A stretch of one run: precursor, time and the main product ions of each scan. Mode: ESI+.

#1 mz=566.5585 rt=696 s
m/e, Abund
83.0854, 90
115.0743, 92
121.1050, 101
121.1247, 89
123.1217, 96
225.0901, 95
235.2437, 83
236.0523, 80
252.2695, 327
253.2784, 121
262.2545, 78
264.2704, 999
265.2737, 442
280.9358, 75
281.2969, 167
282.2809, 747
283.2866, 217
283.3403, 75
284.2896, 151
292.3056, 109
299.3079, 171
309.3194, 78
310.3114, 257
329.3516, 102
347.2100, 102
354.3012, 78
427.4091, 87
549.5392, 77

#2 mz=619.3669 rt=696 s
m/e, Abund
105.9872, 258
163.1105, 273
200.9778, 252
212.9126, 289
214.1907, 247
219.1767, 273
252.2665, 279
262.2589, 331
264.2705, 868
274.9409, 294
281.8495, 389
286.9482, 284
298.0066, 279
311.9471, 300
323.2152, 400
353.9542, 258
354.9309, 294
370.9566, 294
455.9773, 799
457.9716, 321
473.2650, 294
477.9817, 331
496.4399, 242
527.1421, 284
540.0070, 999
557.5302, 310
575.3610, 258
619.3690, 841

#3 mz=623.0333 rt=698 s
m/e, Abund
141.0995, 318
212.9215, 219
250.2601, 260
264.2695, 421
265.2671, 206
329.9655, 255
351.9453, 233
352.0237, 242
371.9723, 206
374.0531, 246
377.0926, 233
415.9807, 215
457.1963, 211
458.0021, 367
475.9998, 322
476.0546, 219
478.0099, 609
479.0208, 224
512.2746, 264
527.1609, 331
540.0088, 520
541.0093, 282
541.0852, 242
558.0187, 618
567.3364, 206
620.3712, 305
620.7924, 314
623.0367, 999

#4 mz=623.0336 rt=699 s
m/e, Abund
105.9894, 175
108.0561, 169
125.9946, 150
129.9296, 147
164.1199, 161
247.9542, 161
264.2682, 799
269.9408, 180
282.2942, 219
289.9503, 144
309.9459, 155
331.9519, 205
333.9530, 203
351.9559, 142
393.0025, 150
393.9717, 158
413.8948, 183
414.9637, 178
415.9748, 230
475.9951, 505
477.0092, 183
477.9895, 228
540.0085, 999
558.0125, 378
559.0197, 178
619.3618, 175
620.3662, 150
623.0381, 819

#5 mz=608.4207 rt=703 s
m/e, Abund
141.0710, 81
164.0763, 72
175.1500, 57
242.2896, 62
243.0854, 66
264.2647, 174
265.2675, 68
308.2922, 58
309.3192, 40
340.3801, 50
344.2602, 61
359.2166, 37
371.3316, 76
373.3300, 60
429.2807, 50
447.2826, 40
475.3513, 54
476.2793, 54
513.6198, 73
519.9734, 52
520.7942, 53
573.5168, 42
579.2388, 68
597.1823, 60
605.3807, 44
605.4200, 48
606.3834, 68
608.4209, 999

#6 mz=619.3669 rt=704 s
m/e, Abund
83.0872, 171
96.0484, 195
130.0903, 174
163.1152, 189
186.1267, 186
219.1766, 177
232.1742, 148
242.2927, 154
253.2687, 160
264.2721, 200
282.2866, 154
289.9460, 180
306.0799, 189
311.9503, 145
321.2381, 186
329.9468, 197
478.0031, 197
530.3642, 163
540.0084, 259
558.0122, 168
561.1027, 148
573.3524, 224
599.5698, 154
604.1246, 180
616.4108, 145
616.5975, 157
617.4837, 163
619.3729, 999

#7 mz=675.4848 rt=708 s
m/e, Abund
99.9843, 112
117.0899, 115
121.1115, 130
124.1160, 126
137.0975, 110
163.1128, 150
165.0921, 117
208.8883, 104
232.1380, 112
233.1658, 150
293.2659, 146
314.1980, 128
323.2508, 139
337.2299, 104
338.2784, 128
350.2375, 110
404.2093, 104
432.3176, 119
474.3179, 101
487.3359, 126
530.3644, 161
589.4597, 123
590.4446, 119
592.5032, 165
614.5440, 123
671.4620, 101
672.5349, 106
675.4824, 999

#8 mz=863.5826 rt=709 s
m/e, Abund
131.0331, 124
153.1035, 119
200.1220, 140
200.1672, 171
227.1797, 140
247.1040, 152
259.0990, 114
265.1044, 117
266.1070, 159
283.1157, 114
293.1133, 114
309.1038, 233
311.1176, 114
312.1227, 193
353.1730, 121
362.1545, 131
367.1707, 147
594.3300, 136
667.5275, 143
688.4115, 166
690.9225, 121
751.0638, 136
803.5511, 119
859.6251, 133
860.6212, 119
861.5668, 678
861.6142, 190
863.5863, 999

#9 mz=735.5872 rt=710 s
m/e, Abund
104.8462, 78
184.0748, 365
233.1809, 82
279.1333, 308
288.1990, 127
289.1992, 90
322.1294, 86
383.9865, 87
391.2593, 999
392.2650, 232
392.3006, 83
393.2668, 121
406.2579, 87
409.2688, 185
410.2754, 122
474.3074, 82
521.3955, 335
522.3975, 226
524.3886, 81
540.4198, 135
575.4274, 137
577.4604, 81
651.5281, 171
677.4806, 280
677.6259, 77
732.5851, 105
733.5700, 77
735.5830, 131

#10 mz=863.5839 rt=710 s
m/e, Abund
99.1175, 76
110.0717, 81
131.0352, 76
144.1188, 97
156.1387, 85
165.1219, 74
178.0558, 100
200.1078, 73
230.1553, 88
249.1195, 86
281.0955, 86
311.1156, 263
312.1202, 121
314.1591, 76
333.1392, 73
335.2263, 76
340.1784, 78
341.1250, 88
355.0617, 96
407.1679, 84
521.3977, 77
534.3636, 101
746.5011, 80
803.5551, 192
859.6083, 225
860.6166, 127
861.5691, 195
863.5853, 999

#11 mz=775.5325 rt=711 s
m/e, Abund
87.0434, 94
115.1147, 87
133.0866, 92
145.0941, 92
150.9343, 112
195.1004, 94
197.0991, 98
237.0733, 96
263.2479, 94
267.0927, 121
335.2178, 111
339.1436, 91
341.1507, 100
347.1949, 100
364.2676, 96
391.2619, 92
451.0278, 109
631.1508, 105
635.4529, 92
659.6235, 91
663.4201, 102
663.4604, 98
708.4732, 114
715.5330, 138
717.5071, 91
729.6772, 102
773.5490, 112
775.5286, 999

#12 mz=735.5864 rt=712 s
m/e, Abund
164.0404, 116
184.0723, 283
206.1389, 105
233.1337, 97
234.1407, 97
252.1433, 153
279.1366, 197
285.1120, 154
288.2001, 248
295.1884, 94
363.2610, 167
391.2605, 999
392.2650, 99
393.2600, 100
409.2716, 239
410.2720, 132
493.4023, 118
511.3240, 97
521.3951, 546
522.3922, 126
539.4154, 116
623.4669, 240
651.5295, 162
652.5266, 121
677.4882, 157
678.4863, 97
733.5547, 105
735.5900, 535

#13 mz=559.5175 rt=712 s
m/e, Abund
181.0842, 101
199.1778, 107
210.2318, 101
242.2830, 109
254.2816, 111
264.2612, 111
264.2903, 130
266.2736, 139
277.2291, 86
299.3113, 90
321.9398, 78
327.3481, 92
372.1205, 93
407.4401, 84
408.3595, 122
413.2062, 97
457.2797, 160
458.2835, 82
469.2981, 99
499.3707, 78
513.3712, 95
515.3136, 118
539.6002, 107
543.5090, 109
557.2380, 120
557.4430, 103
557.4841, 202
559.5175, 999

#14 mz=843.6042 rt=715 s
m/e, Abund
81.0718, 91
86.8912, 99
145.0914, 72
164.1091, 79
165.0986, 73
203.1321, 147
221.1376, 75
226.9484, 70
231.1632, 72
260.1665, 166
261.1689, 102
269.0913, 75
305.1573, 80
323.1571, 134
356.1894, 72
359.2045, 67
362.2362, 86
377.1568, 67
480.1951, 84
564.2231, 73
650.4771, 71
723.3909, 88
732.4976, 77
762.6146, 88
783.5804, 175
784.5794, 79
824.5216, 70
843.6028, 999

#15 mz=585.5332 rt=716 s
m/e, Abund
79.0567, 42
106.0773, 33
133.0866, 35
134.0907, 40
140.9554, 36
161.1335, 30
165.0965, 53
201.1638, 44
243.8517, 35
261.1623, 32
281.0790, 31
283.6879, 34
329.8568, 31
333.1757, 48
346.2809, 31
418.2539, 83
419.2622, 32
460.3293, 30
474.3146, 132
475.3159, 63
475.3646, 37
497.1797, 32
530.3751, 83
531.3759, 49
565.3771, 50
576.2719, 33
582.3928, 33
585.5359, 999

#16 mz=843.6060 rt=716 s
m/e, Abund
87.0455, 116
124.0873, 88
157.1240, 83
170.9635, 69
175.1448, 75
183.1341, 91
184.0741, 76
197.1104, 92
200.1251, 98
219.1561, 73
258.1449, 85
260.1656, 226
261.1695, 73
287.2042, 73
296.2248, 78
362.1614, 78
363.2138, 72
374.0949, 73
422.2589, 113
481.1899, 70
618.6686, 75
619.3907, 75
671.4413, 78
762.6061, 119
776.5482, 69
784.5903, 116
839.5945, 100
843.6058, 999

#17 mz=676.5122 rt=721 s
m/e, Abund
131.0307, 428
142.0905, 579
172.0856, 368
233.1750, 473
240.1951, 436
247.0938, 406
253.2815, 398
258.1066, 390
259.2031, 398
269.1996, 360
281.2623, 383
323.1186, 443
328.3241, 421
348.3220, 390
352.2507, 466
370.2600, 503
390.2640, 421
391.2857, 466
469.2388, 368
537.5530, 473
594.5069, 481
603.3678, 398
607.3832, 376
618.9802, 398
622.3725, 488
673.5983, 518
674.4838, 639
676.5100, 999

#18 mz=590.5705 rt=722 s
m/e, Abund
218.9297, 122
249.1104, 157
260.8509, 171
307.3192, 143
308.2972, 782
309.3007, 189
325.3246, 851
326.3268, 473
327.3295, 138
336.3280, 999
336.3823, 134
337.3310, 718
353.3537, 420
354.3572, 275
365.1943, 122
366.3653, 134
372.2520, 134
428.2522, 150
437.2046, 127
461.2812, 152
544.4750, 150
567.0473, 125
587.5433, 358
588.3967, 136
588.4857, 134
588.5463, 175
588.8859, 187
590.5696, 219

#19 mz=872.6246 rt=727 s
m/e, Abund
87.0455, 145
207.9927, 73
236.1720, 73
262.1952, 79
277.0927, 68
286.1414, 66
323.1164, 128
362.1687, 147
363.1573, 100
367.1410, 69
380.1722, 63
381.1882, 64
397.1953, 61
436.2583, 100
439.2403, 60
492.3042, 93
509.3057, 79
510.3290, 65
528.3398, 60
549.4225, 65
610.4261, 62
632.5019, 61
691.3474, 63
810.5971, 63
812.6076, 133
869.4965, 63
870.6095, 297
872.6247, 999

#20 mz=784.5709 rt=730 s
m/e, Abund
74.9597, 284
98.9221, 363
101.0689, 315
111.0440, 279
118.1075, 347
121.0879, 310
146.9852, 710
184.0762, 773
184.1449, 400
203.1202, 337
250.9373, 358
274.1480, 284
305.2157, 300
309.2155, 326
320.2177, 331
358.2353, 279
404.2587, 294
410.2358, 289
493.0238, 347
506.3375, 310
584.8041, 279
610.4364, 294
633.5227, 321
641.5081, 289
671.5364, 300
716.6105, 284
781.5722, 384
784.5732, 999

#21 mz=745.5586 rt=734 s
m/e, Abund
87.0435, 77
200.1250, 87
239.0571, 128
240.0598, 139
241.0658, 79
243.9420, 87
252.2768, 75
257.0669, 71
259.0851, 69
260.1356, 81
286.9923, 74
288.1958, 68
289.1888, 80
308.1880, 150
317.1297, 77
336.1872, 66
436.2826, 74
459.3112, 69
463.2207, 66
585.3893, 65
605.5623, 65
633.4361, 207
634.4332, 233
660.0304, 85
701.4294, 127
702.4301, 155
741.8968, 74
745.5590, 999

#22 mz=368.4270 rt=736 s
m/e, Abund
91.0597, 113
109.1043, 151
133.1076, 106
142.0884, 159
161.0985, 168
179.0896, 135
289.1654, 115
312.1584, 132
324.3295, 290
324.3712, 79
366.3621, 65
368.4289, 999

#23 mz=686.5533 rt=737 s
m/e, Abund
123.0462, 96
157.1261, 112
169.0509, 209
179.0326, 109
179.0713, 147
193.0577, 102
195.0648, 102
197.0812, 327
213.0745, 231
221.0460, 141
223.0658, 236
239.0541, 386
241.0705, 999
295.1210, 143
297.1339, 310
298.1500, 116
298.2152, 93
313.1798, 92
315.1444, 342
369.1852, 133
406.1290, 96
425.2440, 132
447.3197, 96
465.2485, 188
577.3696, 249
578.3718, 127
606.2507, 92
634.4500, 139

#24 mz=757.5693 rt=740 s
m/e, Abund
87.0491, 61
88.0535, 54
148.9895, 66
162.9987, 58
184.0812, 165
193.1315, 71
215.1752, 61
260.1680, 68
293.1776, 50
298.1371, 74
299.1333, 53
323.1848, 85
378.3054, 52
403.2510, 50
431.2462, 59
503.3200, 75
551.5107, 51
575.4948, 58
582.3725, 57
645.4447, 56
646.4507, 76
655.4214, 51
688.6282, 52
691.5261, 56
714.0458, 61
754.5417, 124
755.4841, 61
757.5716, 999

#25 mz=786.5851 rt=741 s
m/e, Abund
87.0450, 49
127.9026, 28
139.0783, 30
156.9919, 32
173.1511, 28
184.0754, 100
185.0787, 26
186.1349, 33
214.1557, 55
226.9519, 34
235.1003, 40
279.1194, 29
281.1089, 74
297.0972, 60
342.2495, 26
342.3194, 27
369.2738, 30
376.1816, 27
495.3640, 29
506.3119, 28
618.4708, 33
672.4479, 34
674.4481, 53
675.4706, 34
677.4268, 38
783.5566, 44
784.5725, 207
786.5856, 999

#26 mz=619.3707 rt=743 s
m/e, Abund
82.9460, 169
158.9685, 142
159.9600, 180
214.1270, 164
218.0631, 131
229.9568, 175
291.1935, 150
311.9510, 131
315.0306, 128
319.0052, 197
351.9694, 145
364.3329, 139
401.1743, 153
455.2051, 156
476.0101, 270
477.9755, 186
478.0108, 188
527.3847, 161
539.9670, 147
540.0166, 240
550.4847, 166
558.7379, 134
573.3542, 150
616.5794, 169
617.4006, 188
617.4635, 328
617.5927, 131
619.3719, 999

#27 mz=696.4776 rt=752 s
m/e, Abund
115.0788, 138
186.1273, 143
200.1225, 150
203.1284, 140
231.1614, 150
239.2368, 179
440.2032, 150
485.9164, 127
493.3897, 166
520.3740, 145
527.0110, 127
541.0027, 192
560.5034, 999
561.5099, 379
562.5076, 125
564.4006, 122
565.5062, 130
577.5417, 122
580.4659, 153
581.9276, 143
599.4971, 125
659.6330, 127
678.6530, 125
680.6741, 138
693.5146, 184
694.5283, 171
694.6224, 298
694.6388, 226

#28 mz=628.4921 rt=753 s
m/e, Abund
90.9801, 53
158.9738, 54
184.0235, 46
204.0988, 59
229.1471, 60
276.0933, 50
282.9862, 60
319.2225, 52
358.0623, 47
359.0372, 52
367.3639, 72
372.3336, 68
406.2396, 45
447.2929, 48
495.8704, 46
510.3565, 57
518.3541, 45
560.5015, 999
561.0823, 46
561.5092, 566
562.1037, 50
562.5108, 169
577.5010, 56
625.4013, 46
625.5807, 183
625.6158, 46
626.5737, 53
626.6686, 45

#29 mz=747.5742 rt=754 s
m/e, Abund
175.1501, 35
208.8895, 28
215.1867, 33
223.0620, 47
241.0735, 38
247.1719, 32
260.1737, 39
309.2773, 29
348.1958, 29
420.2881, 32
463.2211, 32
465.2389, 29
493.3221, 30
494.9925, 27
502.5261, 37
551.3469, 34
560.4156, 28
560.5074, 51
573.5169, 30
602.1818, 32
624.9240, 30
633.4349, 31
635.4477, 62
637.4553, 29
744.4244, 26
744.5510, 31
745.5622, 285
747.5740, 999

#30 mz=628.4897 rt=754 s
m/e, Abund
90.9949, 51
186.0915, 58
191.0266, 38
216.1033, 44
217.1654, 38
244.1870, 46
255.2340, 42
267.9974, 48
270.9539, 49
274.0746, 41
329.2144, 59
343.2173, 50
358.1625, 44
407.2322, 40
425.2459, 47
425.4099, 39
431.3798, 53
520.4950, 42
548.7874, 40
553.6083, 46
559.1035, 62
560.4992, 999
561.0181, 38
561.5063, 642
562.3325, 46
562.5057, 160
571.4813, 43
626.5775, 45

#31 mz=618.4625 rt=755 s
m/e, Abund
80.9488, 94
89.0487, 81
105.0746, 104
131.1084, 97
163.0801, 94
173.1646, 102
301.0689, 102
351.9604, 94
415.9763, 147
455.9916, 79
466.3719, 92
470.3168, 92
477.9910, 131
499.3637, 87
504.3379, 110
507.3870, 102
540.0204, 131
560.4120, 96
560.5015, 999
561.5065, 272
562.4999, 125
573.3631, 104
573.3990, 108
610.2684, 96
615.4562, 104
615.5898, 131
616.4497, 89
616.5753, 189

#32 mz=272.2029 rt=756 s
m/e, Abund
98.8547, 102
104.0562, 111
119.0728, 124
121.0789, 98
129.0588, 92
136.1729, 133
146.0638, 210
147.0690, 275
148.0715, 122
159.0723, 222
159.0989, 103
160.0734, 102
162.0004, 103
162.0561, 163
172.0796, 249
173.0952, 92
175.0651, 999
176.0654, 275
186.0538, 240
186.0756, 103
188.0714, 399
200.0753, 161
200.1054, 100
200.1251, 116
202.0928, 118
230.1362, 109
270.2089, 96
272.2056, 164

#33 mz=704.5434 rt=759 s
m/e, Abund
155.0125, 217
184.0748, 999
190.1242, 500
199.1577, 217
245.1175, 305
276.1693, 313
286.1453, 446
287.1481, 240
289.1854, 198
304.1558, 471
305.1571, 443
306.1622, 200
322.1673, 556
323.1698, 231
325.2004, 285
350.1595, 412
351.1594, 319
368.1633, 209
434.2919, 640
462.2900, 525
463.2830, 358
547.4163, 214
574.4052, 217
591.3951, 271
592.4194, 237
593.3696, 203
647.5084, 220
704.5350, 711

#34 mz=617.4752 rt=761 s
m/e, Abund
52.9030, 506
80.9590, 326
87.0488, 560
149.0594, 300
196.1705, 320
205.0443, 360
205.1269, 320
227.0412, 340
248.0158, 326
282.0656, 433
298.9536, 533
301.2194, 320
331.9496, 353
349.1786, 313
374.4016, 320
393.9710, 340
505.3418, 832
507.3606, 326
510.3309, 386
540.0017, 366
558.0028, 413
560.5029, 953
561.4989, 406
583.8875, 353
615.1412, 400
615.4580, 746
615.5710, 866
617.4782, 999

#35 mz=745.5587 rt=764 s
m/e, Abund
72.0621, 170
115.1126, 158
131.0398, 170
161.0602, 155
184.0774, 360
227.1315, 181
229.1311, 214
233.1748, 214
241.0731, 220
261.0465, 161
261.1718, 190
357.1849, 161
358.2151, 175
371.2014, 166
389.2591, 184
491.3900, 172
496.3244, 166
509.3040, 193
537.3976, 155
609.6190, 161
633.4395, 161
634.4301, 291
635.4413, 190
635.4861, 152
635.7034, 178
636.4352, 172
741.6681, 164
745.5587, 999

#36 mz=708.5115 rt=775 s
m/e, Abund
165.0146, 100
188.1279, 65
221.1467, 64
234.2170, 79
268.1339, 67
287.1836, 74
322.1605, 71
323.1647, 63
351.1620, 75
359.0656, 75
430.7191, 82
439.1990, 62
473.7921, 69
483.4901, 64
495.2658, 525
496.2691, 235
551.3281, 999
551.5565, 69
551.5938, 67
552.3441, 191
607.3924, 872
608.3957, 472
609.4160, 87
663.4547, 841
664.4566, 402
665.4502, 114
704.5379, 84
706.5278, 84

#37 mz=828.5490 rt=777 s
m/e, Abund
124.0908, 96
162.1045, 90
163.1006, 92
164.1253, 110
165.1148, 278
166.0993, 999
166.1459, 108
167.1002, 176
169.1340, 92
173.0864, 100
215.1700, 96
299.0654, 132
329.1975, 98
355.0752, 90
356.0677, 98
412.3643, 102
507.0879, 120
591.5001, 114
607.4196, 104
639.4805, 120
679.7985, 112
683.6080, 98
685.4398, 242
686.4407, 158
688.4553, 104
759.0847, 130
823.6419, 102
825.6227, 96

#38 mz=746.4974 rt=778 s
m/e, Abund
80.0500, 181
83.0623, 167
87.0474, 214
117.0966, 167
157.1322, 153
203.1319, 142
316.2113, 142
472.4590, 161
495.1632, 150
495.2700, 259
522.3180, 200
551.3310, 573
552.3303, 245
591.5157, 170
605.5502, 136
607.3913, 999
607.4620, 345
608.4009, 534
609.4752, 139
617.5116, 139
636.4505, 189
663.4578, 506
664.4620, 532
665.4688, 209
685.4402, 684
685.6585, 153
686.4435, 342
744.5118, 178

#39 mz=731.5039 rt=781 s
m/e, Abund
87.0446, 36
133.0894, 35
135.0274, 25
136.1222, 30
165.1635, 26
184.0762, 25
187.1486, 33
205.1196, 31
583.4109, 25
607.3879, 30
607.4345, 29
617.5107, 33
617.5640, 31
662.5982, 27
663.4488, 41
672.6322, 35
685.4387, 67
685.5743, 26
686.1782, 28
686.4432, 999
687.4451, 856
687.5389, 40
688.4446, 273
688.5357, 33
689.4490, 42
690.4481, 27
704.4670, 26
706.4661, 31

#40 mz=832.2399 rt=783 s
m/e, Abund
147.0625, 138
166.0992, 714
167.1008, 241
170.0957, 131
184.0739, 162
189.0807, 131
207.0334, 140
221.0873, 287
226.0549, 151
239.0958, 521
281.0502, 333
283.0785, 136
299.0617, 940
300.0653, 160
301.0646, 156
341.0166, 195
344.9722, 145
355.0744, 999
356.0708, 401
357.0724, 223
359.0232, 337
415.0432, 283
418.9987, 213
429.0914, 217
503.1001, 166
505.1000, 191
538.4100, 158
769.5502, 156

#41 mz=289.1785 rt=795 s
m/e, Abund
46.0003, 124
79.0781, 121
107.0642, 240
124.0863, 138
125.0704, 95
127.0747, 90
131.0651, 102
135.0987, 93
147.0721, 250
148.0715, 147
148.0897, 114
148.1150, 102
149.0770, 102
165.1070, 174
174.0551, 112
175.0655, 999
175.1004, 136
186.0596, 128
187.0639, 102
188.0736, 271
189.0804, 126
189.1140, 124
196.0293, 140
203.0915, 157
205.9114, 90
218.9858, 119
231.1189, 147
285.3279, 136

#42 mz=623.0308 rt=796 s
m/e, Abund
115.9652, 249
116.0702, 324
140.9130, 337
149.9519, 253
175.1344, 257
187.0120, 289
188.9307, 235
208.9632, 289
246.9252, 266
283.8655, 266
285.9592, 280
289.9454, 289
317.9088, 244
329.2146, 280
373.9644, 266
379.2494, 249
393.9645, 262
394.9829, 329
415.9710, 377
429.9899, 262
455.9915, 342
475.9910, 573
477.9903, 422
481.7441, 293
487.3582, 311
540.0025, 546
558.0137, 901
623.0310, 999

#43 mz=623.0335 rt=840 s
m/e, Abund
103.0082, 85
125.0101, 87
157.9872, 87
245.9358, 90
289.9440, 154
292.9153, 87
329.9565, 92
331.9552, 249
334.9362, 92
351.9580, 230
353.9548, 103
363.9073, 107
373.9602, 124
393.9731, 124
413.2675, 90
413.9738, 222
415.9720, 109
443.5154, 89
455.9897, 168
457.9832, 191
475.9933, 168
477.9927, 480
490.2715, 112
540.0075, 999
541.0098, 138
558.0195, 354
559.0202, 123
623.0333, 907

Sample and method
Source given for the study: Homo sapiens
Instrument: maXis
Preparation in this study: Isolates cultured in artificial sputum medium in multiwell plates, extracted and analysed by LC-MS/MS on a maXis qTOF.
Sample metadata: material: culture; medium: artificial sputum medium
Dataset: CF Strains ASM Media
